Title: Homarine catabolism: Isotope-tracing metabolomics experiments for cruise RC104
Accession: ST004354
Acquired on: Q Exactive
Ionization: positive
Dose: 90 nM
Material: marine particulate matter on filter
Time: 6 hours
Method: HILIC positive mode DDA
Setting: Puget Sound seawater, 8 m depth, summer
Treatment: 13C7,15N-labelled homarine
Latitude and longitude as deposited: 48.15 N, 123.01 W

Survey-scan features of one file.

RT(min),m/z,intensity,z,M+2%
13.14,277.1394,3.5e4,-,-
13.14,206.9340,1.8e4,-,-
13.14,214.1073,1.7e4,-,-
13.14,396.3948,1.1e4,-,-
13.14,375.1161,1.0e4,-,-
13.14,252.9308,7.7e3,-,-
13.14,132.9660,7.4e3,-,-
13.14,437.9966,7.2e3,-,-
13.14,186.1853,6.6e3,-,-
13.16,237.9874,2.9e4,-,-
13.16,151.0353,8.5e3,-,-
13.16,324.2170,7.1e3,-,-
13.19,280.1509,1.8e4,-,-
13.19,122.9699,7.5e3,-,-
13.19,221.9868,6.9e3,-,-
13.21,95.0496,3.6e4,-,-
13.21,211.9519,1.6e4,-,-
13.21,240.0221,1.3e4,-,-
13.24,300.9655,1.8e4,-,-
13.26,245.9275,1.4e4,-,-
13.26,286.9855,8.1e3,-,-
13.26,230.2478,7.3e3,-,-
13.26,245.9686,6.6e3,-,-
13.29,156.9826,1.9e4,-,-
13.29,440.1164,1.3e4,-,-
13.29,175.1230,7.8e3,-,-
13.31,338.0903,1.8e4,-,-
13.31,184.0374,1.0e4,-,-
13.31,297.1407,1.0e4,-,-
13.33,147.0078,7.7e3,-,-
13.33,136.9463,7.5e3,-,-
13.35,94.5462,4.1e4,-,-
13.35,347.1673,3.9e4,-,-
13.35,125.1075,1.1e4,-,-
13.35,232.0929,1.0e4,-,-
13.35,325.1469,9.3e3,-,-
13.35,313.1182,8.5e3,-,-
13.35,325.1594,8.4e3,-,-
13.35,398.9360,7.4e3,-,-
13.38,319.1612,2.3e4,-,-
13.38,341.1244,9.7e3,-,-
13.38,271.0081,8.3e3,-,-
13.38,109.1015,7.1e3,-,-
13.38,189.2074,6.9e3,-,-
13.38,98.0799,6.6e3,-,-
13.40,335.0736,1.6e4,-,-
13.40,289.9583,7.3e3,-,-
13.43,329.1931,9.2e3,-,-
13.43,308.1161,7.7e3,-,-
13.45,142.0264,1.1e4,-,-
13.45,297.1533,8.1e3,-,-
13.45,241.9616,7.1e3,-,-
13.45,99.0921,7.0e3,-,-
13.47,123.0490,1.1e4,-,-
13.47,299.1027,7.8e3,-,-
13.47,232.1405,7.2e3,-,-
13.50,256.9756,1.9e4,-,-
13.50,283.1251,1.2e4,-,-
13.50,287.1713,1.1e4,-,-
13.50,201.0013,1.1e4,-,-
13.52,305.1455,2.7e4,-,-
13.52,204.9010,1.3e4,-,-
13.52,112.0509,1.2e4,-,-
13.52,109.0764,7.5e3,-,-
13.52,336.3259,6.9e3,-,-
13.52,186.1853,6.7e3,-,-
13.54,238.9881,1.1e4,-,-
13.54,330.9754,7.8e3,-,-
13.56,139.9879,8.0e3,-,-
13.56,288.9869,7.8e3,-,-
13.56,175.9523,7.1e3,-,-
13.56,283.1376,7.0e3,-,-
13.59,279.1590,1.4e4,-,-
13.59,88.0880,6.6e3,-,-
13.61,95.0496,4.2e4,-,-
13.61,181.0478,2.5e4,-,-
13.61,223.9867,1.9e4,-,-
13.61,76.0764,1.7e4,-,-
13.61,226.9366,7.0e3,-,-
13.63,197.9721,1.8e4,-,-
13.63,81.5212,9.5e3,-,-
13.63,178.1227,7.3e3,-,-
13.63,269.9739,6.6e3,-,-
13.66,142.0542,3.8e4,-,-
13.66,211.9520,1.6e4,-,-
13.66,121.9733,1.0e4,-,-
13.66,453.9742,9.7e3,-,-
13.66,142.0481,8.7e3,-,-
13.66,254.9989,8.1e3,-,-
13.66,348.9475,6.9e3,-,-
13.68,94.5462,4.2e4,-,-
13.68,101.0256,1.5e4,-,-
13.68,123.0489,1.4e4,-,-
13.68,241.0188,1.3e4,-,-
13.68,304.1614,9.4e3,-,-
13.68,218.8955,8.6e3,-,-
13.68,78.9563,8.2e3,-,-
13.68,158.1540,7.8e3,-,-
13.68,303.9590,7.7e3,-,-
13.68,129.1024,7.3e3,-,-
